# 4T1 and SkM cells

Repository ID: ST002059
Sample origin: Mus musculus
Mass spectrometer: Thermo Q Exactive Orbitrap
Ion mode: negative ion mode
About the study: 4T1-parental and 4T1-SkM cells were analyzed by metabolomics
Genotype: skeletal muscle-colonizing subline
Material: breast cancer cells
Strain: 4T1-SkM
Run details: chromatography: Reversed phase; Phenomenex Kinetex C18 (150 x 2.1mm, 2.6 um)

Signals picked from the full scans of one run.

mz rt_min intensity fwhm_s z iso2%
279.233 3.49 3.2e3 3 - -
265.148 3.50 2.6e4 41 - -
252.100 3.50 9.7e3 11 - -
611.329 3.50 5.0e3 15 - -
591.322 3.50 4.5e3 5 - -
79.956 3.50 4.3e3 11 - -
150.001 3.50 4.3e3 10 - -
201.906 3.50 3.2e3 12 - -
756.529 3.50 3.0e3 6 - -
595.422 3.50 2.7e3 4 - -
108.019 3.51 4.7e4 2 - -
116.024 3.51 4.2e4 3 - -
104.024 3.51 3.9e4 3 - -
102.008 3.51 2.0e4 4 - -
118.003 3.51 1.9e4 6 - -
94.003 3.51 1.7e4 5 - -
103.016 3.51 1.7e4 4 - -
132.019 3.51 1.7e4 7 - -
107.011 3.51 1.2e4 5 - -
65.997 3.51 1.1e4 3 - -
119.035 3.51 1.0e4 8 - -
97.003 3.51 9.8e3 6 - -
93.019 3.51 6.5e3 6 - -
123.019 3.51 6.5e3 10 - -
79.016 3.51 5.6e3 6 - -
79.029 3.51 5.4e3 13 - -
93.027 3.51 5.4e3 8 - -
67.029 3.51 5.2e3 12 - -
160.025 3.51 4.7e3 6 - -
152.045 3.51 3.8e3 13 - -
394.299 3.51 3.4e3 8 - -
130.991 3.51 3.3e3 4 - -
180.989 3.51 3.3e3 7 - -
570.331 3.51 3.3e3 11 - -
172.097 3.51 2.8e3 7 - -
327.180 3.51 4.1e3 50 - -
107.024 3.52 1.9e4 8 - -
89.013 3.52 1.7e4 3 - -
561.438 3.52 4.9e3 13 - -
655.457 3.53 4.4e3 5 - -
301.095 3.53 3.6e3 4 - -
249.153 3.53 3.5e3 11 - -
757.525 3.53 3.4e3 6 - -
239.060 3.53 3.0e3 4 - -
125.899 3.54 1.2e4 6 - -
340.203 3.54 9.0e3 33 - -
495.302 3.54 4.3e3 6 - -
307.194 3.54 4.2e3 11 - -
479.224 3.55 4.5e3 3 - -
110.898 3.55 3.8e3 16 - -
171.019 3.55 3.1e3 5 - -
229.067 3.56 3.3e3 9 - -
149.993 3.56 3.1e3 5 - -
132.055 3.57 8.0e4 5 1 10
157.051 3.57 6.6e4 3 1 -
159.067 3.57 4.5e4 6 - -
134.035 3.57 4.0e4 3 - -
141.019 3.57 3.0e4 9 - -
158.046 3.57 2.4e4 3 - -
155.035 3.57 2.2e4 2 - -
148.050 3.57 2.2e4 7 - -
170.046 3.57 1.8e4 3 - -
184.062 3.57 1.8e4 3 - -
225.089 3.57 1.6e4 8 - -
168.031 3.57 1.1e4 2 - -
211.073 3.57 1.1e4 11 - -
144.019 3.57 1.1e4 13 - -
169.051 3.57 1.1e4 4 - -
144.043 3.57 1.1e4 8 - -
142.040 3.57 1.1e4 4 - -
210.078 3.57 1.1e4 3 - -
183.067 3.57 1.0e4 9 - -
167.035 3.57 9.0e3 3 - -
237.089 3.57 9.0e3 4 - -
162.066 3.57 8.3e3 9 - -
142.015 3.57 8.3e3 8 - -
171.030 3.57 7.3e3 4 - -
209.058 3.57 7.2e3 3 - -
158.035 3.57 6.9e3 3 - -
186.041 3.57 6.7e3 3 - -
129.032 3.57 6.4e3 12 - -
181.051 3.57 6.2e3 22 - -
238.084 3.57 5.6e3 11 - -
224.094 3.57 3.8e3 3 - -
300.100 3.57 3.6e3 13 - -
243.100 3.57 3.3e3 4 - -
152.883 3.57 2.9e3 7 - -
120.055 3.57 9.5e4 3 - -
121.051 3.57 6.5e4 5 - -
118.040 3.57 5.8e4 12 - -
147.066 3.57 4.8e4 6 1 -
122.035 3.57 4.5e4 11 - -
171.067 3.57 4.5e4 3 - -
172.062 3.57 4.5e4 3 - -
186.078 3.57 4.4e4 6 - -
124.050 3.57 4.0e4 9 - -
163.061 3.57 3.8e4 6 - -
136.050 3.57 3.1e4 6 - -
198.078 3.57 2.7e4 4 - -
213.089 3.57 2.4e4 6 - -
144.056 3.57 2.0e4 4 - -
173.082 3.57 2.0e4 5 - -
149.046 3.57 1.9e4 9 - -
138.066 3.57 1.9e4 10 - -
161.082 3.57 1.8e4 4 - -
150.066 3.57 1.7e4 6 - -
117.019 3.57 1.7e4 3 - -
146.071 3.57 1.6e4 3 - -
174.078 3.57 1.5e4 9 - -
200.093 3.57 1.5e4 5 - -
80.024 3.57 1.4e4 10 - -
205.072 3.57 1.4e4 9 - -
175.062 3.57 1.4e4 4 - -
146.046 3.57 1.3e4 5 - -
156.031 3.57 1.3e4 3 - -
96.055 3.57 1.3e4 5 - -
156.056 3.57 1.2e4 4 - -
135.066 3.57 1.1e4 9 - -
134.071 3.57 1.1e4 8 - -
223.073 3.57 1.0e4 3 - -
197.057 3.57 9.1e3 4 - -
165.077 3.57 9.1e3 10 - -
212.094 3.57 8.7e3 11 - -
164.045 3.57 8.6e3 10 - -
94.040 3.57 7.3e3 22 - -
191.057 3.57 7.3e3 16 - -
227.105 3.57 7.1e3 6 - -
162.077 3.57 6.8e3 14 - -
137.046 3.57 6.4e3 11 - -
204.088 3.57 6.1e3 9 - -
158.071 3.57 6.0e3 7 - -
200.057 3.57 6.0e3 11 - -
123.030 3.57 5.6e3 9 - -
190.073 3.57 5.6e3 11 - -
229.084 3.57 5.6e3 10 - -
654.462 3.57 4.8e3 18 - -
179.056 3.57 4.0e3 11 - -
446.242 3.57 3.8e3 9 - -
78.917 3.57 3.5e3 11 - -
157.871 3.57 3.3e3 13 - -
80.915 3.57 2.9e3 5 - -
512.361 3.58 2.9e4 43 - -
99.924 3.58 1.9e4 10 - -
444.245 3.59 6.3e3 30 - -
832.604 3.60 3.8e3 13 - -
142.974 3.60 3.1e3 5 - -
461.349 3.61 9.2e3 50 - -
547.422 3.61 7.6e3 21 - -
702.597 3.62 2.4e4 20 - -
393.296 3.62 1.3e4 36 - -
569.329 3.62 9.9e3 30 - -
755.527 3.62 5.6e3 21 - -
175.886 3.62 4.1e3 4 - -
571.326 3.62 4.1e3 19 - -
144.065 3.62 3.3e3 4 - -
185.154 3.62 3.0e3 4 - -
129.018 3.62 2.6e3 4 - -
437.304 3.63 4.5e3 15 - -
150.886 3.63 2.9e3 6 - -
525.201 3.63 2.8e3 6 - -
297.280 3.63 4.8e3 3 - -
266.116 3.63 3.9e3 5 - -
273.075 3.63 3.5e3 7 - -
267.233 3.63 3.5e3 18 - -
184.937 3.63 2.5e3 5 - -
160.937 3.64 9.6e3 13 - -
108.901 3.64 6.4e3 38 - -
395.293 3.64 5.0e3 41 - -
300.101 3.64 4.5e3 6 - -
595.373 3.64 4.3e3 16 - -
156.004 3.64 3.8e3 17 - -
176.057 3.64 2.9e3 5 - -
87.044 3.64 2.3e3 4 - -
125.899 3.65 1.2e4 6 - -
703.598 3.65 8.5e3 20 - -
283.191 3.65 4.0e3 6 - -
401.141 3.65 3.9e3 6 - -
756.530 3.65 3.3e3 6 - -
341.174 3.66 7.1e4 28 1 42
248.080 3.66 6.3e4 2 2 -
677.550 3.66 3.7e4 21 1 47
443.242 3.66 2.2e4 30 - -
425.185 3.66 1.4e4 21 1 -
653.459 3.66 1.0e4 22 - -
403.289 3.66 8.1e3 21 - -
201.957 3.66 7.2e3 13 - -
361.278 3.66 6.0e3 12 - -
570.331 3.66 4.5e3 10 - -
209.004 3.66 3.0e3 8 - -
199.073 3.67 1.1e4 16 - -
591.321 3.67 5.9e3 10 - -
144.991 3.67 4.9e3 7 - -
655.458 3.67 4.0e3 9 - -
759.509 3.67 4.0e3 10 - -
279.233 3.67 3.8e3 12 - -
140.045 3.67 3.0e3 5 - -
92.024 3.68 1.0e5 3 - -
90.008 3.68 7.7e4 3 - -
108.019 3.68 3.4e4 3 - -
147.030 3.68 3.2e4 4 - -
116.024 3.68 3.1e4 3 - -
93.008 3.68 2.9e4 3 - -
104.024 3.68 2.9e4 3 - -
120.019 3.68 2.7e4 4 - -
141.019 3.68 2.5e4 3 - -
117.019 3.68 2.3e4 2 - -
65.013 3.68 2.2e4 3 - -
156.031 3.68 1.4e4 5 - -
124.014 3.68 1.4e4 5 - -
161.046 3.68 1.2e4 4 - -
135.030 3.68 1.2e4 3 - -
119.035 3.68 7.8e3 5 - -
167.035 3.68 6.9e3 3 - -
209.058 3.68 6.0e3 4 - -
93.019 3.68 5.3e3 7 - -
185.057 3.68 4.6e3 6 - -
178.061 3.68 4.4e3 3 - -
194.048 3.68 4.2e3 4 - -
150.030 3.68 4.1e3 4 - -
166.014 3.68 3.6e3 7 - -
228.205 3.69 3.1e3 7 - -
203.032 3.69 2.4e3 3 - -
197.076 3.70 8.8e3 16 - -
387.294 3.70 7.2e3 18 - -
297.120 3.70 5.0e3 21 - -
641.571 3.70 4.9e3 20 - -
254.221 3.70 3.5e3 9 - -
669.299 3.70 3.4e3 9 - -
216.089 3.70 3.3e3 5 - -
85.003 3.70 3.2e3 4 - -
366.222 3.70 2.2e4 45 - -
114.935 3.70 1.6e4 49 - -
99.924 3.72 2.8e4 8 - -
223.020 3.72 5.4e3 17 - -
305.197 3.73 4.5e4 46 - -
391.316 3.73 1.9e4 5 - -
371.138 3.73 3.8e3 12 - -
595.422 3.73 3.8e3 11 - -
130.943 3.74 1.9e4 6 - -
95.951 3.74 7.7e3 5 - -
218.852 3.74 5.9e3 3 - -
100.924 3.74 5.2e3 8 - -
451.325 3.74 5.0e3 3 - -
153.021 3.74 4.7e3 12 - -
216.853 3.75 8.7e4 10 - -
108.995 3.75 8.4e4 4 - -
687.579 3.75 3.8e4 10 1 -
467.286 3.75 2.7e4 32 - -
164.034 3.75 2.0e4 3 - -
579.358 3.75 1.9e4 21 1 -
112.954 3.75 1.5e4 5 - -
225.795 3.75 1.4e4 6 - -
597.368 3.75 1.3e4 2 - -
365.164 3.75 1.3e4 21 - -
298.943 3.75 1.2e4 8 - -
747.518 3.75 1.1e4 10 - -
297.280 3.75 8.5e3 2 - -
765.556 3.75 5.7e3 6 - -
794.548 3.75 8.8e4 2 1 38
277.051 3.75 3.8e4 5 - -
173.056 3.75 3.8e4 2 - -
453.271 3.75 3.5e4 5 - -
820.563 3.75 3.0e4 2 1 40
146.045 3.75 2.8e4 4 - -
876.507 3.75 2.6e4 2 1 -
102.018 3.75 2.5e4 2 - -
154.050 3.75 2.1e4 3 - -
256.846 3.75 2.0e4 6 - -
201.087 3.75 1.9e4 2 - -
154.965 3.75 1.9e4 3 - -
768.533 3.75 1.8e4 2 1 -
856.608 3.75 1.7e4 2 - -
411.170 3.75 1.4e4 3 - -
157.024 3.75 1.3e4 2 - -
902.524 3.75 1.2e4 1 - -
112.014 3.75 1.2e4 3 - -
419.152 3.75 8.2e3 4 - -
208.104 3.75 7.5e3 8 - -
213.025 3.75 7.2e3 4 - -
283.104 3.75 6.5e3 2 - -
663.488 3.75 6.4e3 2 - -
357.123 3.75 5.4e3 4 - -
92.927 3.76 9.8e4 4 - -
170.045 3.76 9.5e4 1 - -
275.054 3.76 9.3e4 6 - -
130.956 3.76 8.8e4 2 - -
778.561 3.76 7.7e4 3 1 10
94.924 3.76 6.0e4 4 - -
174.040 3.76 5.4e4 2 - -
174.886 3.76 4.4e4 11 - -
132.953 3.76 3.4e4 4 - -
387.115 3.76 3.2e4 2 - -
196.022 3.76 2.8e4 1 - -
161.913 3.76 2.8e4 4 - -
144.065 3.76 2.0e4 3 - -
401.130 3.76 1.9e4 3 - -
341.109 3.76 1.9e4 4 - -
130.050 3.76 1.7e4 2 - -
536.381 3.76 1.7e4 2 - -
872.564 3.76 1.6e4 2 - -
202.072 3.76 1.5e4 2 - -
176.883 3.76 1.5e4 5 - -
202.046 3.76 1.5e4 2 - -
161.934 3.76 1.3e4 3 - -
286.083 3.76 1.0e4 2 - -
155.045 3.76 9.2e3 2 - -
788.581 3.76 7.9e3 2 - -
762.565 3.76 6.5e3 2 - -
104.953 3.77 8.4e4 2 - -
792.577 3.77 7.1e4 4 1 -
210.931 3.77 4.7e4 3 - -
180.973 3.77 4.2e4 3 - -
184.915 3.77 3.9e4 3 - -
232.924 3.77 3.8e4 4 - -
286.912 3.77 3.4e4 1 - -
886.580 3.77 2.1e4 2 - -
215.032 3.77 2.1e4 1 - -
218.963 3.77 1.8e4 4 - -
185.081 3.77 1.7e4 3 - -
870.624 3.77 1.4e4 3 - -
204.124 3.77 1.4e4 4 - -
170.943 3.77 1.4e4 1 - -
203.031 3.77 1.3e4 3 - -
775.598 3.77 8.7e3 2 - -
139.014 3.77 7.1e3 4 - -
137.034 3.78 1.0e5 3 - -
223.020 3.78 9.7e4 1 - -
157.011 3.78 9.6e4 1 - -
135.970 3.78 9.5e4 3 - -
235.973 3.78 8.9e4 3 - -
155.873 3.78 7.5e4 2 - -
156.942 3.78 6.3e4 5 - -
262.976 3.78 5.9e4 1 - -
171.026 3.78 5.6e4 2 - -
168.988 3.78 5.2e4 4 - -
145.923 3.78 5.0e4 2 - -
236.971 3.78 4.4e4 2 - -
137.023 3.78 4.4e4 3 - -
101.932 3.78 4.2e4 2 - -
157.871 3.78 4.0e4 1 - -
221.958 3.78 3.7e4 2 - -
201.113 3.78 3.6e4 2 - -
272.883 3.78 3.4e4 3 - -
212.979 3.78 3.2e4 4 - -
220.960 3.78 3.0e4 2 - -
178.880 3.78 2.6e4 1 - -
128.958 3.78 2.5e4 3 - -
198.931 3.78 2.0e4 3 - -
105.959 3.78 1.9e4 3 - -
151.039 3.78 1.7e4 5 - -
158.081 3.78 1.5e4 11 - -
111.007 3.78 1.5e4 3 - -
156.990 3.78 1.0e5 3 - -
212.834 3.78 1.0e5 2 - -
132.867 3.78 7.7e4 3 - -
242.176 3.78 6.8e4 2 - -
114.018 3.78 6.5e4 3 - -
142.974 3.78 6.4e4 3 1 50
99.924 3.78 6.4e4 5 - -
178.962 3.78 5.6e4 2 - -
186.929 3.78 5.5e4 2 - -
131.070 3.78 5.4e4 3 - -
164.947 3.78 5.3e4 1 - -
134.864 3.78 4.5e4 3 - -
154.918 3.78 4.0e4 2 - -
281.248 3.78 3.8e4 6 - -
89.940 3.78 3.5e4 3 - -
173.117 3.78 3.3e4 3 - -
241.144 3.78 3.3e4 2 - -
216.909 3.78 3.3e4 2 - -
378.286 3.78 3.3e4 4 - -
157.900 3.78 3.3e4 2 - -
171.946 3.78 3.1e4 2 - -
174.933 3.78 3.1e4 4 - -
185.117 3.78 3.1e4 4 - -
177.967 3.78 3.0e4 2 - -
150.986 3.78 2.7e4 2 - -
223.798 3.78 2.6e4 6 - -
136.862 3.78 2.4e4 2 - -
236.878 3.78 2.2e4 2 - -
131.089 3.78 2.1e4 8 - -
138.018 3.78 1.9e4 7 - -
142.943 3.78 1.7e4 2 - -
155.962 3.78 1.7e4 2 - -
199.097 3.78 1.0e4 3 - -
181.013 3.78 9.9e3 8 - -
155.070 3.78 9.7e3 4 - -
287.079 3.78 9.6e3 5 - -
334.260 3.78 8.9e3 2 - -
164.956 3.79 9.1e4 4 - -
98.954 3.79 8.4e4 2 - -
203.868 3.79 8.3e4 2 - -
212.925 3.79 7.2e4 3 - -
216.918 3.79 6.7e4 3 - -
205.866 3.79 6.2e4 3 - -
147.945 3.79 5.6e4 3 - -
85.006 3.79 5.3e4 2 - -
142.981 3.79 5.1e4 3 - -
392.302 3.79 4.4e4 5 1 -
171.019 3.79 4.3e4 9 - -
